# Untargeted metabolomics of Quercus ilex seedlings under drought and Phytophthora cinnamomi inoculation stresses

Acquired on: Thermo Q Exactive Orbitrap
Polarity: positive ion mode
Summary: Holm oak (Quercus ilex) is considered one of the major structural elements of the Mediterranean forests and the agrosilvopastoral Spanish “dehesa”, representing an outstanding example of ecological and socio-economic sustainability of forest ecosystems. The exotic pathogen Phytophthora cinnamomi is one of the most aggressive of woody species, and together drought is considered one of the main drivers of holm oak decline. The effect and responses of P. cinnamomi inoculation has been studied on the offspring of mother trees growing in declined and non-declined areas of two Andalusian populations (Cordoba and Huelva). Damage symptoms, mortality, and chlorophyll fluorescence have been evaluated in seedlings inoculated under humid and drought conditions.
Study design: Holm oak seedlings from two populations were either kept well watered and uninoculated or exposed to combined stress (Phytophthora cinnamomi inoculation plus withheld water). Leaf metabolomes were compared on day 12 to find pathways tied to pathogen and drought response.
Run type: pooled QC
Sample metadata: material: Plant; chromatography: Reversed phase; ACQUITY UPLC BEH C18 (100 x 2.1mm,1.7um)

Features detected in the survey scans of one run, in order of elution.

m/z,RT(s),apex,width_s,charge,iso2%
439.2294,457,4.5e6,3,1,-
219.1739,458,2.2e6,5,1,-
639.2976,458,2.0e6,3,1,-
201.1634,458,2.0e6,4,1,-
369.1690,458,1.4e6,3,-,-
575.2818,458,1.3e6,4,1,-
683.2662,459,1.8e6,3,1,-
263.1637,459,4.8e6,3,1,-
491.2242,459,1.6e6,3,1,-
125.9860,460,7.1e6,7,-,-
537.2660,460,8.4e6,3,1,-
195.1740,460,2.6e6,3,1,-
177.1634,460,2.5e6,3,1,-
814.5765,460,1.9e6,4,2,-
515.2831,460,1.7e6,4,1,-
345.1538,460,1.6e6,3,1,-
213.1845,460,1.5e6,3,1,-
545.3285,460,2.1e6,3,1,-
249.1456,461,1.3e6,3,-,-
180.1355,461,6.5e6,3,1,-
763.1620,461,1.3e6,3,1,-
125.9860,463,7.6e6,4,-,-
384.2794,463,2.1e6,5,-,-
307.2626,463,1.3e6,4,1,-
277.1769,463,3.4e6,7,1,-
175.1478,464,1.5e6,4,1,-
233.1507,464,3.2e6,3,1,-
139.0543,464,1.4e6,193,-,-
499.2142,465,1.4e6,3,1,-
459.2191,465,1.4e6,3,1,-
203.1791,466,5.4e6,4,1,-
423.2345,466,4.7e6,4,1,-
455.2242,466,1.6e6,3,1,-
555.2766,467,3.0e6,5,1,-
345.2993,467,1.5e6,5,1,-
363.3098,467,4.0e6,4,1,-
279.1926,467,3.8e6,7,1,-
327.2887,467,2.6e6,4,1,-
309.2782,467,1.4e6,4,1,-
291.2677,468,2.4e6,4,1,-
545.3285,468,1.4e6,5,-,-
535.2504,468,1.4e6,9,-,-
475.1929,468,6.5e6,3,1,4
763.1620,468,1.4e6,3,1,-
245.1507,469,1.7e6,3,1,-
125.9860,470,7.9e6,7,-,-
231.1350,470,3.2e6,3,1,-
251.1249,471,1.2e7,3,1,-
227.1037,471,2.5e6,3,1,-
257.1742,471,2.3e6,3,1,-
165.1270,471,2.3e6,3,1,-
243.1586,471,2.0e6,3,1,-
147.1166,471,1.4e6,3,-,-
235.1662,472,2.6e6,4,-,-
529.3337,472,2.9e6,4,1,-
209.1533,472,2.3e6,11,1,-
226.1797,473,8.2e6,3,1,-
125.9860,473,7.9e6,2,-,-
528.2488,473,1.4e6,5,1,-
351.2136,473,3.8e6,3,1,-
625.3186,473,1.3e6,4,1,-
527.2454,474,5.3e6,6,-,-
251.1613,474,4.7e6,3,1,-
229.1795,474,4.2e6,3,1,-
293.2106,475,1.4e6,5,1,-
381.0574,475,3.0e6,3,1,-
359.0755,475,3.0e6,3,1,-
315.1926,475,2.3e6,3,1,-
489.3566,476,1.6e6,4,1,-
182.0232,476,1.5e6,147,-,-
228.1955,477,1.2e7,3,1,-
250.1774,477,8.1e6,4,1,-
251.1249,477,2.1e6,3,1,-
313.1405,477,1.3e6,3,1,-
165.1271,477,1.7e6,3,1,-
673.3912,477,8.6e6,4,1,8
453.3355,478,4.0e6,3,1,6
517.2400,478,2.7e6,3,1,-
249.1456,479,2.2e6,3,1,-
277.1770,479,5.5e6,3,1,-
423.2345,479,3.8e6,4,1,-
255.1950,479,1.6e6,3,1,-
203.1791,480,3.9e6,5,1,-
221.1896,480,2.3e6,4,1,-
241.1405,480,1.4e6,3,-,-
233.1507,480,3.9e6,3,1,-
193.1584,480,3.4e6,3,1,-
539.2818,480,2.0e6,4,1,-
279.1926,482,2.6e6,7,1,-
521.2712,483,3.2e6,4,1,-
367.2812,483,4.2e6,6,1,-
819.4488,483,3.5e6,4,1,13
453.3354,483,3.4e6,4,1,6
239.1249,483,1.8e6,3,-,-
421.2188,484,1.3e6,8,1,-
805.1726,484,2.1e6,5,1,14
783.1908,484,2.0e6,6,1,16
277.1770,484,7.0e6,3,1,-
531.3494,484,4.7e6,4,1,5
255.1950,484,2.3e6,3,1,-
